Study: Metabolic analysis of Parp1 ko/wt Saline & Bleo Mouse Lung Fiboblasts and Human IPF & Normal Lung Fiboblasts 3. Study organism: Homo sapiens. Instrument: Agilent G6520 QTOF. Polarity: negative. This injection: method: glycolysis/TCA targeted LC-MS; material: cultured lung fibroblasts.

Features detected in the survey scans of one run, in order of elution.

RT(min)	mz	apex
8.16	393.765	1.0e3
8.16	247.038	8.6e2
8.17	775.532	3.0e3
8.17	172.098	2.8e3
8.17	241.217	1.7e3
8.19	419.221	3.9e3
8.19	772.522	1.8e3
8.19	701.510	1.5e3
8.19	852.569	1.2e3
8.19	693.969	1.0e3
8.19	444.123	8.8e2
8.21	176.045	1.3e3
8.21	849.541	8.5e2
8.22	850.552	1.1e3
8.22	247.042	8.9e2
8.22	305.249	8.1e2
8.24	430.192	1.3e3
8.24	773.524	1.0e3
8.24	785.980	8.0e2
8.27	285.100	2.3e3
8.27	744.515	1.7e3
8.27	301.160	9.9e2
8.27	761.756	9.1e2
8.27	748.516	9.0e2
8.27	822.522	8.3e2
8.29	174.095	1.0e3
8.31	824.544	2.8e3
8.31	131.072	2.3e3
8.31	674.230	1.5e3
8.31	145.090	8.5e2
8.32	442.124	1.4e3
8.32	792.254	1.2e3
8.32	168.077	1.2e3
8.32	349.076	9.7e2
8.32	665.218	8.4e2
8.34	235.178	1.0e3
8.34	227.137	8.5e2
8.34	696.249	8.2e2
8.36	325.031	2.1e3
8.36	177.042	1.4e3
8.36	174.991	9.2e2
8.36	773.243	8.6e2
8.36	347.010	7.8e2
8.37	121.031	1.1e3
8.37	941.001	1.0e3
8.37	208.070	1.0e3
8.37	269.240	8.9e2
8.37	574.108	8.1e2
8.39	128.031	1.4e3
8.39	503.161	8.8e2
8.41	557.134	3.8e3
8.41	169.084	7.8e2
8.42	227.201	1.8e3
8.42	933.299	1.2e3
8.42	542.139	9.5e2
8.42	694.277	7.8e2
8.44	303.224	1.6e3
8.44	408.148	1.3e3
8.44	298.999	1.0e3
8.44	425.126	8.0e2
8.46	406.149	3.7e3
8.46	243.178	1.5e3
8.46	558.137	8.9e2
8.49	537.157	2.8e3
8.49	573.108	2.7e3
8.49	701.190	1.4e3
8.49	341.000	1.3e3
8.49	159.078	1.0e3
8.49	405.258	8.1e2
8.51	803.561	1.6e3
8.51	407.152	1.1e3
8.51	171.060	9.9e2
8.51	149.049	9.2e2
8.51	684.233	8.7e2
8.52	279.232	1.2e3
8.52	223.020	9.5e2
8.52	665.210	9.4e2
8.52	551.244	9.2e2
8.52	189.100	8.9e2
8.52	444.124	8.2e2
8.54	306.051	2.0e3
8.54	163.040	1.6e3
8.54	188.103	1.4e3
8.56	442.115	1.3e3
8.56	341.107	1.1e3
8.56	771.377	8.5e2
8.56	145.096	8.3e2
8.57	408.150	1.3e3
8.57	804.551	8.1e2
8.61	802.558	3.2e3
8.61	959.988	2.2e3
8.61	706.464	2.2e3
8.61	261.058	1.7e3
8.61	158.082	1.6e3
8.61	430.043	1.2e3
8.61	383.118	1.1e3
8.61	405.260	1.1e3
8.61	445.205	9.9e2
8.61	391.207	9.4e2
8.61	151.047	9.1e2
